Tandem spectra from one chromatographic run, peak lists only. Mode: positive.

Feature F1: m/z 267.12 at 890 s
94.948:17; 99.947:15; 118.961:5; 121.088:7; 148.987:24; 157.004:23; 158.949:4; 168.034:6; 175.054:13; 184.820:11; 189.079:19; 193.032:13; 207.135:40; 209.251:5; 211.034:16; 216.954:6; 222.061:4; 225.187:27; 225.893:32; 228.928:7; 231.294:39; 238.953:4; 249.166:100; 250.035:16; 258.267:8

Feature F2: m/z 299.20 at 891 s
129.020:7; 130.992:7; 144.962:4; 157.008:9; 159.159:5; 171.055:19; 173.074:5; 183.015:7; 185.054:16; 186.974:6; 195.157:7; 197.137:10; 199.045:18; 207.118:7; 211.027:7; 215.262:9; 221.109:9; 225.192:9; 229.151:10; 235.213:7; 237.206:5; 239.156:23; 243.224:10; 253.204:30; 257.034:11; 263.100:75; 271.074:9; 281.176:100

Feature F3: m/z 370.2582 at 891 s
110.922:12; 128.908:28; 147.033:21; 227.077:6; 237.240:4; 241.044:17; 259.141:37; 265.001:4; 289.216:6; 300.119:100; 300.966:6; 317.069:13; 318.107:40; 335.100:6; 353.167:28; 355.081:5

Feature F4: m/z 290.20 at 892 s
171.856:4; 184.180:28; 190.049:5; 202.093:15; 208.189:12; 220.925:6; 226.134:4; 226.981:20; 230.864:12; 244.089:14; 245.229:100; 247.288:8; 248.113:7; 248.900:66; 253.981:22; 255.217:12; 258.835:7; 271.280:10; 272.151:35; 273.099:42; 281.083:15

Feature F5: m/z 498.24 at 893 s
220.792:10; 273.786:30; 287.167:8; 302.130:11; 392.303:68; 396.041:18; 400.122:29; 401.023:13; 437.083:5; 444.950:68; 452.949:100; 454.250:8; 456.990:21; 460.133:20; 462.736:46; 479.543:28; 480.762:49

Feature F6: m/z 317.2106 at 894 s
138.002:7; 170.129:5; 174.172:5; 177.082:6; 188.004:6; 254.210:10; 256.213:12; 264.177:6; 272.133:6; 276.314:6; 282.171:22; 300.197:100

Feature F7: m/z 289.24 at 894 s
104.953:10; 143.112:10; 145.080:69; 161.119:10; 165.031:5; 166.052:7; 191.039:5; 197.195:5; 202.161:9; 207.262:24; 207.867:6; 215.124:35; 216.082:21; 216.886:6; 218.173:13; 220.903:54; 229.250:18; 233.233:20; 243.033:41; 244.242:13; 247.872:95; 253.105:20; 257.251:49; 261.018:24; 262.100:20; 271.202:100; 273.214:7; 273.977:6

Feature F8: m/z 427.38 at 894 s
128.935:31; 243.114:5; 251.129:6; 254.242:7; 268.236:7; 269.006:100; 278.095:5; 286.952:47; 288.203:5; 314.254:4; 315.325:7; 380.825:4; 391.178:22; 409.058:13; 418.462:6

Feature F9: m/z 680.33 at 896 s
275.116:17; 329.945:9; 475.117:8; 484.042:26; 522.032:4; 523.169:10; 546.967:5; 561.364:8; 575.232:16; 582.394:38; 600.296:100; 612.582:7; 616.981:17; 633.959:9; 644.032:11; 648.365:7; 656.227:13; 661.414:9; 661.970:80; 663.182:18

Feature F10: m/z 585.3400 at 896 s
193.007:19; 220.898:12; 232.176:9; 237.050:12; 238.197:7; 257.033:9; 265.312:16; 391.817:37; 413.792:28; 419.929:33; 421.450:88; 439.299:33; 449.161:13; 466.316:54; 467.466:7; 476.247:8; 516.496:26; 527.397:22; 534.315:40; 535.010:16; 539.263:27; 543.368:5; 553.323:18; 559.528:32; 566.379:5; 567.603:100; 568.212:50; 576.775:28

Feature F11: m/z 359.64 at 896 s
138.115:9; 160.902:13; 180.965:4; 193.058:9; 224.947:5; 241.060:8; 243.285:6; 251.828:6; 272.190:16; 278.058:21; 288.047:4; 301.239:9; 302.212:6; 310.717:91; 313.024:21; 313.698:5; 317.665:31; 318.952:5; 322.726:11; 324.234:33; 341.235:100; 341.991:8

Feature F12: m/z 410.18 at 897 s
132.000:5; 175.059:10; 206.094:29; 241.880:6; 255.123:7; 262.789:70; 294.913:39; 300.833:23; 307.721:9; 311.958:10; 318.245:15; 330.091:45; 336.030:20; 339.403:29; 340.198:9; 347.370:31; 350.181:24; 364.946:12; 366.219:49; 369.280:8; 371.659:57; 374.284:43; 375.140:100; 377.721:8; 381.282:19; 391.375:48; 392.064:71; 392.947:16

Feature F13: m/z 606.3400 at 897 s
184.068:12; 199.212:4; 267.860:4; 288.961:18; 437.409:10; 450.448:10; 460.449:5; 472.657:8; 478.046:6; 490.213:22; 491.907:9; 492.651:9; 520.290:5; 529.372:8; 530.204:10; 538.073:24; 552.495:6; 556.325:69; 559.839:10; 570.186:10; 571.338:12; 574.350:29; 581.006:22; 588.340:100; 589.170:23; 597.881:5; 598.440:12

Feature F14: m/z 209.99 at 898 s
123.100:7; 127.001:100; 128.141:7; 137.066:8; 146.966:6; 147.991:6; 151.059:7; 153.863:38; 165.209:8; 167.187:7; 167.953:16; 168.942:69; 173.813:15; 175.227:5; 181.994:11; 189.219:26; 191.218:10; 192.119:24; 194.004:5

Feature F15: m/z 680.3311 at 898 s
253.912:33; 444.199:32; 455.389:13; 583.661:33; 597.000:5; 630.975:27; 635.294:20; 644.813:100; 663.382:75; 664.110:16

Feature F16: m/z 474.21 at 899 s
229.860:10; 235.152:16; 287.107:7; 323.203:8; 358.294:34; 376.157:17; 385.249:10; 394.041:100; 396.699:29; 405.959:6; 423.038:11; 428.080:100; 432.657:45; 439.077:47; 456.124:32; 456.883:31

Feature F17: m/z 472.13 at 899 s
190.915:5; 247.042:6; 292.998:5; 294.284:7; 315.338:9; 327.391:7; 391.790:5; 403.016:10; 412.794:10; 425.156:5; 427.445:13; 430.898:100; 431.529:7; 435.257:4; 436.289:5; 448.144:8; 453.174:13; 454.350:19; 462.238:21

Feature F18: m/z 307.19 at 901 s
108.963:31; 126.958:5; 137.101:9; 179.162:4; 195.126:6; 231.117:4; 233.088:7; 261.120:5; 271.201:18; 289.099:100; 289.998:16

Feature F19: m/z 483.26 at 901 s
229.153:9; 303.250:6; 321.189:100; 345.332:15; 357.099:5; 363.168:7; 369.261:4; 399.295:8; 411.246:16; 429.155:17; 447.237:33; 464.150:6; 465.017:48

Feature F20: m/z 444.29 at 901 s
137.881:5; 169.201:5; 199.139:35; 265.055:19; 270.262:26; 293.244:30; 307.040:8; 316.801:5; 333.392:15; 339.087:14; 363.083:22; 373.117:33; 381.205:18; 384.711:6; 388.277:5; 391.257:36; 403.060:13; 406.132:5; 409.168:64; 417.180:16; 426.016:43; 426.803:26; 427.437:100; 434.937:20; 436.955:7; 438.336:10

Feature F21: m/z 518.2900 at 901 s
290.342:8; 299.054:9; 310.984:9; 329.054:28; 347.248:100; 351.235:6; 385.446:8; 391.784:20; 421.235:9; 428.275:4; 449.122:5; 461.535:6; 468.898:8; 482.158:35; 483.166:21; 485.001:5; 486.299:9; 493.298:4; 499.911:5; 500.717:5; 501.224:43; 509.329:13

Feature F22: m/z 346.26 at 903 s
173.040:25; 212.961:32; 234.996:5; 253.064:11; 275.098:14; 293.092:100; 304.993:12; 310.993:79; 327.733:5; 328.286:13; 329.138:13; 333.860:12

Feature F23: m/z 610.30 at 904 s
375.255:4; 452.036:5; 455.247:18; 474.212:41; 492.085:64; 556.114:21; 563.533:5; 574.002:24; 574.505:25; 592.128:100

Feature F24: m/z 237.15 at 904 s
118.988:4; 131.003:7; 133.046:7; 135.052:6; 149.167:7; 159.051:100; 161.061:10; 163.121:18; 173.006:8; 177.080:48; 181.056:33; 191.047:7; 195.080:5; 201.156:10; 219.071:53

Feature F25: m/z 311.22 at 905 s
137.047:5; 198.254:5; 221.003:6; 229.912:5; 243.209:10; 250.930:9; 253.007:6; 257.215:5; 265.235:18; 269.040:8; 269.783:14; 275.148:61; 282.755:5; 293.132:100

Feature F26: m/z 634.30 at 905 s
319.378:9; 333.336:5; 341.423:6; 381.372:5; 399.066:14; 417.375:8; 460.208:4; 462.393:6; 478.162:6; 500.202:16; 518.093:63; 524.081:6; 573.682:9; 576.406:4; 580.033:22; 588.621:4; 592.174:17; 598.128:76; 616.091:100; 616.825:5

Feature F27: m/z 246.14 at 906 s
187.051:41; 187.978:100; 228.064:8; 229.033:13

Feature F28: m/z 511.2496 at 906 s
267.139:100; 268.115:99; 346.148:6; 352.747:8; 356.817:12; 404.325:16; 475.909:16; 476.750:13; 495.072:5; 503.203:32

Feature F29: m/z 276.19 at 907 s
178.086:6; 184.109:7; 215.220:5; 230.158:7; 233.008:8; 234.949:100; 240.023:6; 244.863:7; 255.122:10; 258.100:26; 259.246:6

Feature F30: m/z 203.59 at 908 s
82.028:5; 82.878:6; 104.949:20; 106.089:13; 115.906:25; 125.110:6; 146.947:4; 150.068:79; 151.073:20; 157.062:23; 159.026:66; 160.993:24; 161.993:24; 168.138:34; 174.903:37; 183.094:42; 185.200:100; 185.942:8; 190.958:21; 194.201:36

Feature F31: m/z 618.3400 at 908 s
184.156:42; 267.191:6; 275.995:22; 391.156:28; 439.194:8; 502.378:5; 504.596:11; 543.448:9; 549.240:17; 560.810:11; 572.195:8; 582.143:18; 582.670:34; 583.359:5; 600.115:100; 600.873:25

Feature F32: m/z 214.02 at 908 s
81.946:6; 87.926:15; 90.872:4; 92.904:10; 96.039:10; 99.033:6; 100.975:9; 102.009:7; 113.994:11; 118.078:5; 119.950:8; 130.841:16; 132.955:7; 139.074:8; 140.124:6; 157.997:7; 161.158:5; 163.075:11; 168.086:5; 170.080:9; 171.122:13; 172.904:100; 181.901:11; 186.200:16; 186.802:16; 192.849:25; 195.182:29; 197.063:22

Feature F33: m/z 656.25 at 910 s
252.917:4; 426.658:34; 438.526:13; 456.925:35; 457.456:11; 475.198:100; 479.552:45; 502.455:19; 537.383:18; 543.373:16; 576.504:33; 592.253:29; 599.307:45; 602.553:69; 620.116:23; 637.540:20; 638.350:39

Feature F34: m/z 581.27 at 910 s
210.176:20; 309.152:16; 390.965:7; 409.298:14; 413.397:58; 426.695:8; 432.178:60; 439.250:5; 455.221:41; 469.238:25; 483.055:25; 523.197:26; 527.555:34; 528.456:14; 536.560:28; 544.802:13; 545.601:25; 548.624:10; 562.291:17; 563.141:100; 563.656:33

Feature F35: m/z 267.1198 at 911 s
90.955:10; 93.000:6; 110.956:10; 119.119:5; 133.074:12; 149.097:13; 151.180:15; 152.991:8; 155.028:6; 166.878:7; 173.101:9; 183.193:6; 185.085:20; 188.241:11; 193.244:25; 197.101:12; 206.843:13; 208.963:7; 210.880:5; 222.805:26; 225.075:37; 225.892:100; 249.173:87

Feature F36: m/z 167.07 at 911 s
125.868:100; 136.911:27; 138.944:7

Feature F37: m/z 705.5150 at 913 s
335.363:6; 371.359:12; 571.878:18; 620.418:13; 630.787:9; 651.112:6; 668.861:8; 669.445:27; 686.778:6; 687.334:100

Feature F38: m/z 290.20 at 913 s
108.844:6; 202.997:8; 229.946:5; 231.132:5; 245.040:100; 249.050:23; 272.116:8; 273.166:8; 281.766:4; 290.203:15

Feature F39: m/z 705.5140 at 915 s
335.257:5; 354.134:9; 372.162:7; 384.774:4; 536.247:17; 550.114:8; 608.098:12; 633.981:10; 670.680:10; 688.444:100; 689.234:7

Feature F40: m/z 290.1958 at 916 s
154.976:6; 158.958:7; 167.054:92; 193.059:7; 197.174:9; 198.992:10; 213.251:9; 215.230:8; 221.086:8; 227.115:41; 231.159:14; 245.012:34; 246.057:93; 251.204:4; 255.113:27; 273.169:100; 274.982:6; 282.048:14

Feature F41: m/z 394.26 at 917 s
151.168:5; 263.156:6; 281.153:8; 299.059:31; 316.253:82; 358.193:7; 376.212:100

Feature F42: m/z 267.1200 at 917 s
99.076:9; 116.052:17; 182.146:27; 186.137:30; 193.950:6; 195.909:10; 209.085:30; 210.154:36; 223.244:35; 226.188:19; 226.897:52; 249.157:28; 250.188:100; 251.034:80; 252.771:14

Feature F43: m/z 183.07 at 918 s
123.096:5; 141.894:100; 154.908:11; 164.901:17; 179.829:5

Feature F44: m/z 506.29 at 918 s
187.867:14; 331.116:14; 360.367:14; 369.833:5; 401.196:9; 430.247:43; 449.225:10; 451.979:20; 453.117:7; 462.033:17; 465.213:14; 470.922:29; 488.192:100; 489.182:55; 496.585:24

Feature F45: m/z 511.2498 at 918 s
267.044:98; 268.171:100; 269.087:84; 365.331:12; 494.892:7; 495.556:6

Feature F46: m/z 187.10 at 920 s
100.874:13; 110.930:100; 124.938:6; 128.920:43; 145.871:20; 168.952:26

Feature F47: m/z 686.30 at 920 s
431.190:32; 442.684:100; 525.059:95; 555.237:37; 604.655:36; 611.843:51; 649.422:37; 650.000:4; 668.014:58

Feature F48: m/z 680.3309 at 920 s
192.924:13; 460.295:5; 479.334:9; 482.076:9; 484.335:50; 520.134:12; 545.163:21; 550.113:10; 582.439:100; 600.443:45; 612.563:21; 618.169:6; 621.011:9; 630.623:4; 633.787:4; 643.972:14; 648.085:9; 662.870:7

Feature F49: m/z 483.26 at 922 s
213.222:6; 229.197:7; 232.198:7; 303.199:8; 319.319:6; 321.217:100; 329.149:5; 345.283:4; 355.216:7; 360.417:5; 363.347:10; 375.250:7; 385.222:6; 393.738:10; 399.663:6; 400.946:6; 405.237:6; 429.202:39; 447.352:28; 465.003:16; 465.531:15

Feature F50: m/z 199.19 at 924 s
82.923:7; 84.022:8; 97.118:4; 98.010:7; 99.911:4; 108.092:6; 110.998:5; 122.080:7; 125.111:5; 129.027:5; 142.945:4; 156.998:6; 157.979:100; 163.071:5; 178.122:9; 181.128:19

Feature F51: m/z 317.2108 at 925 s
198.059:6; 205.172:5; 206.109:7; 216.098:10; 240.209:5; 254.280:8; 258.232:5; 264.229:10; 272.807:5; 282.207:18; 300.158:100; 309.089:10

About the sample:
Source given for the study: sea water
Instrument: TSQ Vantage (Thermo Scientific)
Setting: coastal bay, surface water
Method: reverse phase LC, TSQ Vantage SRM, ESI
Material: surface seawater
Dataset: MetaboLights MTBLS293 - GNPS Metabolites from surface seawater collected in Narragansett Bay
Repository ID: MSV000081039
